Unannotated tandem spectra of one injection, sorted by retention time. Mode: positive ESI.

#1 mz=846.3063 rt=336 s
846.3115: 999 | 266.0047: 282 | 751.0732: 223 | 88.1129: 179 | 445.1185: 129 | 355.0643: 115 | 722.0715: 109 | 581.5343: 98 | 815.3654: 87 | 267.0077: 67 | 429.0697: 63 | 811.2135: 58 | 341.0195: 38 | 673.0428: 26 | 281.0442: 17

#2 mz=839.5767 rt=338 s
579.5339: 999 | 839.5753: 173 | 822.5466: 110 | 449.3588: 30

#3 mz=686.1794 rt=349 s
686.1819: 999 | 355.0695: 779 | 371.1005: 601 | 281.0510: 168 | 429.0884: 126 | 266.9982: 113 | 223.0639: 90 | 341.0179: 87 | 445.1179: 62 | 297.0810: 55 | 207.0308: 31 | 373.0779: 27

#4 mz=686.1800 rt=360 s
686.1799: 999 | 355.0681: 997 | 371.1000: 752 | 281.0503: 223 | 266.9982: 138 | 429.0861: 100 | 223.0630: 99 | 297.0818: 69 | 207.0317: 48 | 341.0161: 42 | 373.0799: 41 | 669.1537: 34

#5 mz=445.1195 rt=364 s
341.0155: 999 | 445.1230: 739 | 185.1186: 363 | 429.0938: 284 | 427.3814: 236 | 428.3815: 221 | 429.0788: 197 | 324.9821: 151 | 382.8778: 134 | 59.0647: 100 | 297.0006: 92 | 204.9417: 87 | 147.0642: 83 | 428.3086: 79 | 280.9619: 77 | 384.8954: 75 | 384.9088: 75 | 315.2404: 68 | 427.2957: 63 | 340.9841: 56 | 280.9248: 51 | 220.9075: 45 | 386.9553: 45 | 384.9755: 45 | 338.9961: 42 | 186.1122: 42 | 324.9304: 41 | 322.9286: 41

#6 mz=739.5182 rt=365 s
680.4971: 999 | 556.5050: 567 | 59.0632: 31

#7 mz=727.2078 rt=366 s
727.2059: 999 | 682.4643: 159 | 59.0641: 151 | 119.0852: 46 | 548.3997: 18 | 681.4847: 10

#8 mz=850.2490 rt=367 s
850.2478: 999 | 355.0699: 462 | 371.1010: 324 | 445.1191: 208 | 429.0880: 177 | 815.2114: 174 | 341.0174: 130 | 281.0509: 118 | 503.1050: 69 | 266.9986: 61 | 223.0628: 40 | 519.1379: 39 | 297.0823: 38 | 577.1228: 33 | 415.0359: 21 | 221.0840: 16 | 207.0319: 15 | 389.1113: 11 | 593.1567: 10 | 463.1287: 10

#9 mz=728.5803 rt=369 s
717.5889: 999 | 728.5751: 576 | 680.4912: 575 | 184.0716: 344 | 556.5028: 242 | 699.5654: 43 | 534.5306: 38 | 699.0447: 32 | 516.5012: 28 | 86.0983: 26 | 294.2810: 21

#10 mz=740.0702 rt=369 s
680.4976: 999 | 556.5036: 709 | 681.5051: 193 | 740.0698: 138 | 557.5041: 117 | 534.5346: 37

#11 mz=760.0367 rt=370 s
760.0370: 999 | 579.5325: 649 | 715.4567: 64 | 716.5129: 51 | 184.0742: 44 | 516.5213: 34 | 581.3920: 34 | 717.5706: 28 | 580.5385: 24 | 534.5469: 21 | 716.5396: 16

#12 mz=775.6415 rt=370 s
717.5898: 999 | 184.0734: 244 | 775.6386: 163

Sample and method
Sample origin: Rattus norvegicus
Material: lipid standards
Method: RP LC-QTOF
Dataset: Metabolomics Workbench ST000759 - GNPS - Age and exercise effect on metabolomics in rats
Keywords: Metabolomics Workbench, ST000759, MS analysis
